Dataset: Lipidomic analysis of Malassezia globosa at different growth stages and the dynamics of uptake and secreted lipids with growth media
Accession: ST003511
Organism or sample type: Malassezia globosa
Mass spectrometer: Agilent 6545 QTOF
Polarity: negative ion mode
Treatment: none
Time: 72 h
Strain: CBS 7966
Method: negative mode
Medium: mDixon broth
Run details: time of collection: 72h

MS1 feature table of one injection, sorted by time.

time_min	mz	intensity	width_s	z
21.28	338.209	1.2e3	2	-
21.28	513.328	9.2e2	8	-
21.29	132.013	1.4e3	4	-
21.29	112.007	1.1e3	4	-
21.29	234.026	1.1e3	5	-
21.29	558.330	1.1e3	18	-
21.29	170.833	1.0e3	9	-
21.29	207.010	8.7e2	3	-
21.32	297.154	1.1e3	15	-
21.33	783.564	1.0e3	12	-
21.33	115.002	1.7e3	7	-
21.33	769.622	9.4e2	7	-
21.34	203.015	1.9e3	4	-
21.34	721.454	9.0e2	23	-
21.35	474.316	1.7e3	8	-
21.35	275.056	1.4e3	3	-
21.35	413.309	1.2e3	5	-
21.35	501.362	1.0e3	6	-
21.35	460.332	9.0e2	5	-
21.35	224.029	8.7e2	3	-
21.35	415.322	1.6e3	5	-
21.35	313.079	1.5e3	5	-
21.35	509.317	1.4e3	4	-
21.36	231.015	1.1e3	5	-
21.36	431.300	1.0e3	4	-
21.36	240.060	9.6e2	4	-
21.36	136.891	8.5e2	8	-
21.36	261.004	1.7e3	6	1
21.36	416.324	1.7e3	7	-
21.36	1455.336	1.4e3	4	-
21.36	128.998	1.4e3	7	-
21.36	134.894	1.3e3	6	-
21.36	444.321	1.1e3	6	-
21.36	274.060	1.0e3	8	-
21.36	1457.334	1.0e3	3	-
21.36	114.005	9.5e2	10	-
21.36	399.293	8.5e2	3	-
21.36	529.464	8.3e2	7	-
21.37	527.449	1.8e3	3	1
21.37	415.317	1.6e3	9	-
21.37	105.017	1.6e3	8	-
21.37	113.003	1.5e3	5	-
21.37	428.272	1.4e3	4	-
21.37	566.382	1.3e3	5	1
21.37	313.218	1.3e3	4	-
21.37	371.067	1.1e3	4	-
21.37	260.007	1.0e3	6	-
21.37	290.055	1.5e3	7	-
21.37	145.049	1.3e3	9	-
21.37	191.000	1.3e3	7	-
21.37	471.333	9.2e2	6	-
21.38	399.311	1.4e3	6	-
21.38	543.317	1.2e3	8	-
21.38	232.012	1.8e3	8	-
21.38	418.326	1.5e3	5	-
21.38	813.600	1.3e3	13	-
21.38	487.362	1.3e3	6	-
21.38	203.000	1.2e3	5	-
21.38	414.312	9.0e2	6	-
21.41	104.021	9.0e2	4	-
21.41	247.062	9.0e2	4	-
21.41	144.052	8.4e2	18	-
21.42	157.014	1.2e3	8	-
21.43	104.001	1.0e3	2	-
21.45	239.062	1.6e3	3	-
21.47	206.013	1.3e3	1	-
21.47	559.314	9.5e2	13	-
21.47	116.921	8.7e2	5	-
21.47	161.005	8.6e2	18	-
21.49	116.928	1.4e3	3	-
21.49	163.003	9.4e2	9	-
21.50	415.311	1.1e3	2	-
21.54	558.318	9.7e2	5	-
21.55	156.014	1.3e3	4	-
21.55	297.154	9.5e2	14	-
21.58	415.310	1.2e3	2	-
21.58	312.173	9.1e2	26	-
21.58	255.235	8.9e2	3	-
21.59	149.005	9.4e2	9	-
21.59	416.314	8.5e2	4	-
21.59	559.316	9.3e2	5	-
21.62	309.175	1.2e3	5	-
21.62	1673.395	1.2e3	5	1
21.62	531.318	1.9e3	24	-
21.62	205.053	1.3e3	5	-
21.63	415.323	1.4e3	4	-
21.64	118.899	1.0e3	2	-
21.65	453.290	1.3e3	3	-
21.65	1672.398	1.1e3	4	-
21.66	162.008	1.3e3	2	-
21.67	335.012	1.2e3	6	-
21.67	118.996	1.2e3	11	-
21.68	1027.869	1.0e3	9	-
21.69	240.061	1.3e3	3	-
21.70	147.009	1.4e3	8	-
21.70	246.065	9.0e2	5	-
21.70	1020.714	8.6e2	2	-
21.71	170.833	8.4e2	20	-
21.71	472.385	9.3e2	3	-
21.72	557.371	1.2e3	12	-
21.73	163.003	1.1e3	2	-
21.73	177.001	8.9e2	4	-
21.75	826.631	8.3e2	21	-
21.76	294.183	1.2e3	6	-
21.76	173.008	8.6e2	2	-
21.76	326.190	1.4e3	2	-
21.77	517.321	1.6e3	13	-
21.77	490.314	1.3e3	6	-
21.78	747.619	9.9e2	9	-
21.78	425.259	8.8e2	2	-
21.78	561.327	8.8e2	7	-
21.79	1641.352	1.6e3	6	1
21.79	104.001	9.1e2	8	-
21.80	156.014	1.4e3	3	-
21.80	371.068	9.2e2	5	-
21.81	102.005	1.6e3	2	-
21.82	297.048	1.8e3	5	-
21.82	428.306	9.4e2	6	-
21.83	118.900	1.0e3	2	-
21.84	157.014	1.3e3	9	-
21.84	824.632	9.8e2	14	-
21.84	173.006	8.5e2	5	-
21.85	501.308	1.3e3	11	-
21.85	501.322	1.0e3	1	-
21.85	559.324	9.1e2	5	-
21.86	139.007	1.6e3	6	-
21.86	207.010	1.0e3	14	-
21.86	335.015	8.5e2	4	-
21.86	218.929	1.3e3	7	-
21.87	429.304	1.2e3	14	-
21.87	825.630	1.2e3	30	-
21.87	530.321	1.7e3	4	-
21.88	116.928	1.6e3	10	-
21.88	593.133	1.1e3	2	-
21.89	756.627	1.2e3	7	-
21.89	415.317	1.6e3	21	-
21.89	462.314	1.3e3	19	-
21.90	1530.359	1.2e3	4	-
21.91	191.016	1.4e3	11	-
21.91	513.328	1.0e3	12	-
21.91	475.307	9.7e2	2	-
21.91	843.747	1.1e3	5	1
21.92	203.017	1.7e3	2	-
21.92	104.021	8.7e2	2	-
21.92	532.320	9.9e2	24	-
21.93	175.874	1.1e3	5	-
21.93	490.319	1.2e3	12	-
21.93	234.026	1.0e3	6	-
21.94	265.149	1.3e3	3	-
21.94	157.011	9.2e2	6	-
21.97	517.321	1.2e3	14	-
21.97	559.328	1.1e3	3	-
21.97	206.014	9.7e2	16	-
21.97	1028.872	8.8e2	46	-
21.98	561.327	9.4e2	7	-
21.99	337.207	1.9e3	7	-
21.99	556.373	9.5e2	9	-
21.99	142.925	8.9e2	10	-
22.00	218.030	9.0e2	4	-
22.00	255.234	1.2e3	3	-
22.01	340.204	9.6e2	8	-
22.02	755.531	8.9e2	12	-
22.03	304.051	1.2e3	3	-
22.03	559.313	8.4e2	8	-
22.04	453.290	1.8e3	7	-
22.04	371.067	1.5e3	6	-
22.04	104.021	1.3e3	3	-
22.04	149.009	1.2e3	2	-
22.04	161.005	1.1e3	8	-
22.05	134.894	1.9e3	7	-
22.05	275.057	1.5e3	8	-
22.05	144.052	1.1e3	7	-
22.05	399.294	9.8e2	6	-
22.05	460.335	9.5e2	3	-
22.05	314.080	9.1e2	5	-
22.05	115.002	1.8e3	5	-
22.05	461.330	1.7e3	8	-
22.05	452.296	1.6e3	9	-
22.05	261.004	1.4e3	6	-
22.05	313.219	1.2e3	6	-
22.05	444.323	1.2e3	5	-
22.05	201.056	1.1e3	4	-
22.05	114.006	8.7e2	14	-
22.06	509.317	1.8e3	6	-
22.06	415.308	1.8e3	9	-
22.06	529.464	1.7e3	4	1
22.06	203.000	1.5e3	3	-
22.06	1527.353	1.3e3	5	1
22.06	274.060	1.2e3	4	-
22.06	713.623	1.1e3	5	-
22.06	272.985	9.4e2	11	-
22.06	1453.335	9.0e2	5	1
22.07	205.014	1.6e3	13	-
22.07	260.008	1.1e3	7	-
22.07	413.310	1.7e3	5	-
22.07	191.000	1.5e3	6	-
22.07	240.061	8.9e2	11	-
22.08	487.364	1.8e3	6	-
22.08	500.367	1.5e3	5	-
22.08	414.328	1.1e3	7	-
22.08	202.002	9.5e2	4	-
22.08	607.461	1.3e3	5	-
22.08	431.300	1.1e3	7	-
22.08	247.061	1.1e3	6	-
22.08	764.603	9.9e2	5	-
22.08	224.029	8.7e2	4	-
22.08	403.270	8.3e2	4	-
22.09	113.003	1.4e3	11	-
22.09	305.047	1.2e3	5	-
22.09	203.015	1.1e3	7	-
22.09	510.320	8.5e2	6	-
22.09	134.865	1.5e3	8	-
22.09	414.311	1.1e3	10	-
22.09	462.333	8.8e2	8	-
22.10	231.014	9.0e2	3	-
22.10	128.002	1.1e3	7	-
22.11	399.314	1.7e3	4	-
22.13	157.014	1.3e3	6	-
22.13	769.623	1.0e3	12	1
22.13	471.335	1.1e3	3	-
22.14	128.998	1.7e3	5	-
22.14	412.313	9.9e2	2	-
22.15	1056.224	8.4e2	5	1
22.16	1057.724	9.7e2	6	1
22.16	559.326	8.3e2	10	-
22.17	1746.417	9.5e2	6	1
22.18	1909.451	1.2e3	4	1
22.18	205.052	1.7e3	4	-
22.18	487.357	1.1e3	7	-
22.18	1057.222	9.6e2	3	1
22.19	248.972	8.4e2	2	-
22.20	1748.416	1.0e3	5	1
22.20	1908.452	9.9e2	7	-
22.20	1056.727	8.3e2	6	-
22.20	532.318	8.3e2	5	-
22.21	175.004	1.9e3	6	-
22.23	813.602	1.1e3	19	-
22.24	218.928	1.2e3	3	-
22.24	157.011	1.1e3	11	-
22.24	202.999	9.4e2	2	-
22.25	490.311	9.8e2	2	-
22.26	129.021	1.3e3	2	-
22.27	559.313	9.1e2	3	-
22.29	513.328	9.0e2	4	-
22.31	104.021	9.4e2	5	-
22.32	163.003	1.5e3	3	-
22.33	139.007	1.8e3	11	-
22.33	461.329	1.1e3	8	-
22.34	206.014	9.8e2	6	-
22.34	500.310	9.1e2	7	-
22.37	175.874	1.1e3	3	-
22.37	530.321	1.3e3	19	-
22.38	825.630	1.1e3	20	-
22.39	190.020	1.5e3	3	-
22.39	1606.371	1.4e3	5	1
22.39	1601.374	1.6e3	6	-
22.39	955.971	1.5e3	5	-
22.39	371.067	1.3e3	5	-
22.39	415.307	1.3e3	3	-
22.39	1720.366	9.1e2	6	-
22.40	312.173	9.8e2	4	-
22.42	297.048	1.6e3	8	-
22.42	558.330	9.3e2	22	-
22.43	415.318	1.4e3	11	-
22.43	572.312	9.3e2	8	-
22.43	755.533	9.8e2	4	-
22.43	173.008	8.5e2	11	-
22.44	112.007	1.2e3	3	-
22.44	218.031	9.5e2	6	-
22.44	335.013	8.5e2	15	-
22.45	104.001	8.3e2	13	-
22.45	157.013	1.3e3	12	-
22.45	102.005	1.1e3	19	-
22.46	462.314	1.1e3	18	-
22.46	425.259	8.5e2	5	-
22.46	186.957	8.4e2	2	-
22.48	557.370	9.5e2	17	-
22.49	162.008	8.3e2	2	-
22.50	234.026	1.1e3	7	-
22.50	500.310	9.2e2	15	-
22.51	415.319	1.5e3	6	-
22.51	165.041	1.4e3	2	-
22.51	783.566	8.7e2	11	-
22.51	146.012	1.2e3	5	-
22.51	297.154	1.1e3	19	-
22.53	559.313	9.4e2	6	-
22.55	104.001	1.2e3	2	-
22.55	501.308	1.1e3	15	-
22.56	163.003	1.4e3	4	-
22.56	128.998	9.1e2	1	-
22.56	248.971	8.5e2	12	-
22.56	542.320	8.9e2	13	-
22.58	805.985	8.6e2	8	-
22.59	118.996	1.3e3	4	-
22.60	157.010	1.0e3	2	-
22.60	559.312	1.0e3	2	-
22.60	161.005	1.0e3	3	-
22.60	461.333	8.4e2	3	-
22.60	189.022	8.4e2	8	-
22.60	186.956	9.5e2	4	-
22.60	542.324	9.4e2	4	-
22.60	248.961	9.2e2	6	-
22.63	1093.739	9.7e2	5	-
22.63	1984.470	9.5e2	4	1
22.63	219.028	9.4e2	19	-
22.64	1983.471	1.0e3	5	-
22.65	1093.237	9.4e2	6	1
22.66	167.038	1.1e3	4	-
22.66	573.311	8.6e2	4	-
22.66	1094.737	8.2e2	5	2
22.66	202.002	1.1e3	4	-
22.66	471.333	1.0e3	7	-
22.66	202.019	9.6e2	6	-
22.67	149.009	1.3e3	6	-
22.67	247.061	1.1e3	11	-
22.67	305.048	9.8e2	9	-
22.68	104.021	1.7e3	1	-
22.68	224.029	1.5e3	3	-
22.68	289.058	1.1e3	8	-
22.68	165.001	9.4e2	6	-
22.68	371.067	1.8e3	5	-
22.68	240.060	1.7e3	3	-
22.68	1601.374	1.6e3	6	1
22.68	1605.374	1.5e3	6	1
22.68	460.335	1.3e3	3	-
22.68	218.032	9.7e2	3	-
22.69	500.365	1.9e3	6	-
22.69	275.056	1.6e3	8	-
22.69	461.330	1.6e3	10	-
22.69	429.304	1.4e3	11	-
22.69	114.006	1.4e3	4	-
22.69	1819.436	1.2e3	4	1
22.69	265.052	1.0e3	12	-
22.69	315.076	9.0e2	7	-
22.69	225.026	8.7e2	6	-
22.69	564.347	8.5e2	5	-
22.69	261.004	1.8e3	8	-
22.69	487.364	1.7e3	7	1
22.69	264.056	1.2e3	5	-
22.69	241.057	1.1e3	6	-
22.69	217.054	1.1e3	4	-
22.69	298.048	1.1e3	5	-
22.69	161.005	9.8e2	8	-
22.69	246.065	8.4e2	9	-
22.70	313.219	1.5e3	5	-
22.70	399.294	1.3e3	7	-
22.70	203.000	1.2e3	7	-
22.70	272.984	1.1e3	8	-
22.70	545.347	8.4e2	5	-
22.70	713.623	1.6e3	3	-
22.70	201.056	8.9e2	8	-
22.70	160.008	8.4e2	5	-
22.71	274.060	1.2e3	8	-
22.71	607.460	1.2e3	9	-
22.71	346.178	9.4e2	3	-
22.71	200.060	8.7e2	8	-
22.71	173.061	8.7e2	7	-
22.71	412.313	1.1e3	11	-
22.71	172.065	1.0e3	6	-
22.71	1528.365	9.7e2	4	1
22.72	144.052	1.8e3	4	-
22.72	205.053	1.6e3	6	-
22.72	431.301	1.4e3	8	-
22.72	118.900	8.9e2	4	-
22.73	509.318	1.7e3	7	-
22.73	304.051	1.3e3	9	-
22.73	454.292	1.1e3	10	-
22.73	472.317	1.9e3	14	-
22.73	260.008	1.4e3	5	-
22.73	132.868	1.3e3	13	-
22.73	414.328	1.1e3	5	-
22.73	996.882	1.1e3	7	-
22.73	129.005	9.8e2	3	-
22.73	217.051	9.3e2	7	-
22.74	136.892	9.4e2	12	-
22.74	713.577	8.3e2	8	-
22.75	446.320	1.9e3	9	-
22.75	414.311	1.2e3	10	-
22.75	142.925	1.0e3	8	-
22.75	418.326	1.7e3	9	1
22.75	995.879	1.5e3	7	-
22.75	502.365	1.5e3	8	-
22.75	444.322	1.4e3	8	-
22.75	313.182	9.4e2	6	-
22.76	204.017	1.4e3	16	-
22.76	160.008	1.0e3	3	-
22.76	157.010	1.0e3	3	-
22.77	559.312	9.6e2	9	-
22.78	768.621	9.2e2	4	-
22.79	309.175	8.8e2	10	-
22.79	248.961	8.4e2	6	-
22.79	457.321	1.2e3	3	-
22.79	769.623	1.2e3	7	1
22.80	475.315	9.8e2	13	-
22.80	335.013	9.3e2	3	-
22.81	119.052	8.7e2	3	-
22.81	213.015	1.1e3	3	-
22.83	217.013	8.6e2	2	-
22.84	558.329	8.6e2	7	-
22.84	234.026	8.9e2	9	-
